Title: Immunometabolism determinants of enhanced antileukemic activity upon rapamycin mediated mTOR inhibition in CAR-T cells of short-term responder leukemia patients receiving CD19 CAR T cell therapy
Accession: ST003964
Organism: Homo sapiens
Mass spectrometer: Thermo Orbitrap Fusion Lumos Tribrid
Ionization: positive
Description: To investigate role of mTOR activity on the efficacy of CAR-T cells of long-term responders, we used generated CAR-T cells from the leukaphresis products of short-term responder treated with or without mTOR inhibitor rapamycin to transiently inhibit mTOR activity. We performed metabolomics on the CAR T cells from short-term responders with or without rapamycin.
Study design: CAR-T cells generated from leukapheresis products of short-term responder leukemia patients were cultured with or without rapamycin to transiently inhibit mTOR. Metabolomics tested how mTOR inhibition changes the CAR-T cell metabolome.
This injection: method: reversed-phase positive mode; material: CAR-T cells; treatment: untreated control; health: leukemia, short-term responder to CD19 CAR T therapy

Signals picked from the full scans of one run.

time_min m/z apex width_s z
4.55 102.9702 5.7e5 3 -
4.57 113.9637 1.5e6 6 -
4.58 137.1325 7.2e5 12 -
4.58 136.9532 4.6e5 23 -
4.58 101.0961 3.0e5 17 -
4.60 140.9821 3.2e5 34 -
4.61 118.0862 1.5e6 30 -
4.61 125.9862 8.6e5 15 -
4.63 128.0192 5.1e5 6 -
4.64 102.9702 6.0e5 4 -
4.64 149.0449 4.2e5 387 -
4.66 107.9504 4.7e5 3 -
4.67 102.9703 6.1e5 7 -
4.67 136.9532 4.9e5 9 -
4.67 123.0804 4.5e5 8 -
4.74 128.0192 5.5e5 5 -
4.74 107.9504 5.3e5 7 -
4.74 173.0785 4.0e5 30 -
4.75 113.9637 1.5e6 12 -
4.83 128.0192 4.8e5 4 -
4.83 126.9505 3.4e5 64 -
4.83 139.0754 3.2e5 125 -
4.84 107.9504 4.8e5 3 -
4.87 113.9637 1.5e6 27 1
4.89 227.2191 3.2e5 223 -
4.91 143.9590 4.0e5 119 -
4.92 128.0192 5.2e5 6 -
4.92 136.9532 4.9e5 17 -
4.93 102.9702 6.5e5 4 -
4.93 107.9504 5.4e5 38 -
4.93 123.0804 4.6e5 17 -
4.94 121.0840 3.5e5 3 -
4.95 101.0961 3.0e5 17 -
4.97 163.9403 2.0e6 31 -
4.97 125.9862 9.1e5 8 -
4.97 141.0910 3.3e5 122 -
4.97 204.9279 2.9e5 108 -
5.00 118.9426 1.7e6 55 -
5.01 125.9862 8.7e5 2 -
5.03 137.1325 8.1e5 19 -
5.04 163.9403 2.0e6 4 1
5.07 245.2296 8.5e5 235 -
5.07 136.9531 4.9e5 21 -
5.08 102.9702 6.6e5 4 -
5.08 128.0192 5.0e5 19 -
5.09 120.0808 7.4e5 3 -
5.09 104.0575 7.0e5 3 -
5.10 132.0525 8.8e5 4 -
5.12 102.9702 6.4e5 10 -
5.14 137.1325 7.6e5 7 -
5.15 110.0087 3.8e5 45 -
5.15 129.1274 3.2e5 90 -
5.16 168.0862 9.0e5 4 -
5.18 118.9427 1.7e6 9 -
5.20 168.0862 1.8e6 2 -
5.21 121.0798 1.3e6 6 -
5.21 151.0965 3.1e5 482 -
5.22 389.1116 6.6e5 413 -
5.22 331.0021 2.9e5 14 -
5.23 121.0788 1.5e6 6 -
5.23 137.1325 8.3e5 12 -
5.23 123.0803 6.1e5 17 -
5.24 333.1720 1.5e6 6 1
5.24 108.0524 1.3e6 5 -
5.24 211.0796 5.4e5 7 -
5.24 267.0144 5.0e5 12 -
5.24 387.0913 4.7e5 5 -
5.24 183.0848 4.4e5 6 -
5.25 119.0685 9.5e5 10 -
5.25 251.0421 5.5e5 12 -
5.25 537.2012 5.2e5 8 -
5.25 553.1713 4.2e5 5 -
5.25 355.1540 3.2e5 7 -
5.26 120.0764 1.1e6 9 -
5.26 131.0491 3.4e5 6 -
5.26 285.0098 3.1e5 169 -
5.27 168.0863 2.1e6 4 -
5.27 168.0894 1.0e6 6 -
5.27 211.0535 7.0e5 11 -
5.27 552.1660 5.5e5 7 -
5.27 543.1709 4.0e5 7 -
5.28 149.0790 5.0e5 8 -
5.28 265.0381 4.7e5 9 -
5.28 574.1473 4.2e5 6 -
5.28 205.0455 4.0e5 7 -
5.28 188.0682 3.0e5 8 -
5.29 331.0022 3.4e5 4 -
5.30 102.9702 5.6e5 5 -
5.33 121.0789 1.2e6 2 -
5.34 118.9427 1.7e6 6 -
5.34 128.9507 5.9e5 6 -
5.36 125.9862 8.3e5 22 -
5.37 113.9637 1.4e6 5 -
5.37 128.0192 4.6e5 4 -
5.37 101.0961 2.9e5 17 -
5.40 102.9702 6.2e5 4 -
5.45 125.9862 8.8e5 4 -
5.45 102.9702 7.0e5 4 -
5.45 123.0804 4.7e5 8 -
5.45 128.0192 4.3e5 2 -
5.45 140.9820 3.1e5 24 -
5.49 137.1324 6.8e5 3 -
5.49 128.0192 5.2e5 2 -
5.50 128.9507 6.8e5 114 -
5.52 107.9504 6.0e5 8 -
5.53 118.0862 1.5e6 17 -
5.53 113.9637 1.4e6 41 -
5.53 102.9703 7.4e5 8 -
5.53 137.1324 6.8e5 2 -
5.53 123.0804 4.6e5 11 -
5.53 140.9820 3.2e5 6 -
5.54 137.9869 3.9e5 12 -
5.56 125.9862 8.6e5 8 -
5.59 137.1324 7.5e5 4 -
5.63 126.9505 4.3e5 52 -
5.63 138.9860 4.1e5 50 -
5.64 128.0192 4.7e5 6 -
5.65 137.1325 7.4e5 11 -
5.68 118.0862 1.5e6 18 -
5.72 107.9504 5.7e5 13 -
5.75 140.9820 3.2e5 13 -
5.75 110.0087 3.2e5 21 -
5.76 125.9862 8.5e5 21 -
5.80 137.1324 7.5e5 2 1
5.80 121.0841 6.7e5 6 -
5.80 128.0192 4.7e5 7 -
5.80 137.9869 4.5e5 25 -
5.84 137.1325 7.3e5 4 -
5.89 110.0087 3.3e5 7 -
5.90 121.0841 5.4e5 4 -
5.92 126.9505 4.5e5 24 -
5.95 128.0192 4.8e5 10 -
5.96 107.9504 5.6e5 10 -
5.96 139.1118 2.9e5 362 -
5.98 101.0961 2.9e5 49 -
6.00 115.9700 3.2e5 9 -
6.01 102.9703 7.7e5 7 -
6.03 140.9820 3.0e5 7 -
6.04 107.9504 6.0e5 11 -
6.10 117.9347 3.1e5 154 -
6.13 123.0804 4.7e5 34 -
6.14 125.9862 8.2e5 17 1
6.14 128.0192 4.3e5 8 -
6.20 137.9868 4.1e5 8 -
6.20 140.9820 3.2e5 6 -
6.21 115.9700 3.0e5 8 -
6.22 137.1325 7.6e5 15 -
6.22 227.0223 2.9e5 162 -
6.25 128.0192 4.7e5 10 -
6.25 137.9869 3.7e5 22 -
6.32 110.0087 3.5e5 63 -
6.33 137.1325 7.6e5 8 -
6.33 129.1274 3.1e5 52 -
6.34 102.9703 8.1e5 20 -
6.35 113.9637 1.4e6 32 -
6.40 128.0192 4.3e5 5 -
6.41 225.0431 6.4e5 214 -
6.43 123.0804 4.5e5 25 1
6.43 128.0192 4.1e5 4 -
6.48 140.9821 2.9e5 14 -
6.52 125.9862 8.0e5 12 -
6.52 137.1325 7.2e5 7 -
6.56 137.1325 8.4e5 6 -
6.56 107.9504 6.0e5 25 -
6.56 299.0796 3.8e5 253 -
6.61 115.9700 3.1e5 24 -
6.63 140.9820 3.1e5 6 -
6.64 125.9862 8.1e5 4 -
6.64 128.0192 4.6e5 8 -
6.64 123.0804 4.5e5 20 -
6.65 126.9505 4.6e5 31 -
6.68 101.0961 3.6e5 19 -
6.69 137.1325 7.8e5 15 -
6.71 140.9820 3.1e5 3 1
6.72 204.9279 3.9e5 175 -
6.73 213.9227 7.3e5 156 -
6.74 107.9504 5.9e5 13 -
6.76 128.0192 4.3e5 9 -
6.77 115.9700 2.9e5 16 -
6.79 102.9703 8.4e5 25 -
6.80 125.9862 8.1e5 14 -
6.80 114.9712 4.3e5 223 -
6.80 194.9435 4.3e5 154 -
6.80 137.9869 4.1e5 15 -
6.81 164.9481 4.0e5 149 -
6.81 143.9590 3.8e5 45 -
6.83 113.9637 1.2e6 27 -
6.85 107.9504 5.5e5 3 -
6.91 128.0192 4.5e5 6 -
6.91 138.9860 3.8e5 47 -
6.92 137.1325 7.2e5 7 -
6.93 107.9504 6.0e5 8 -
6.93 126.9505 4.7e5 17 -
6.96 115.9700 2.9e5 7 -
6.97 129.1274 2.9e5 22 -
6.99 123.0804 4.4e5 58 -
7.05 102.9703 8.1e5 6 -
7.09 125.9862 7.6e5 5 -
7.09 128.0192 4.1e5 6 -
7.09 115.9700 2.9e5 4 -
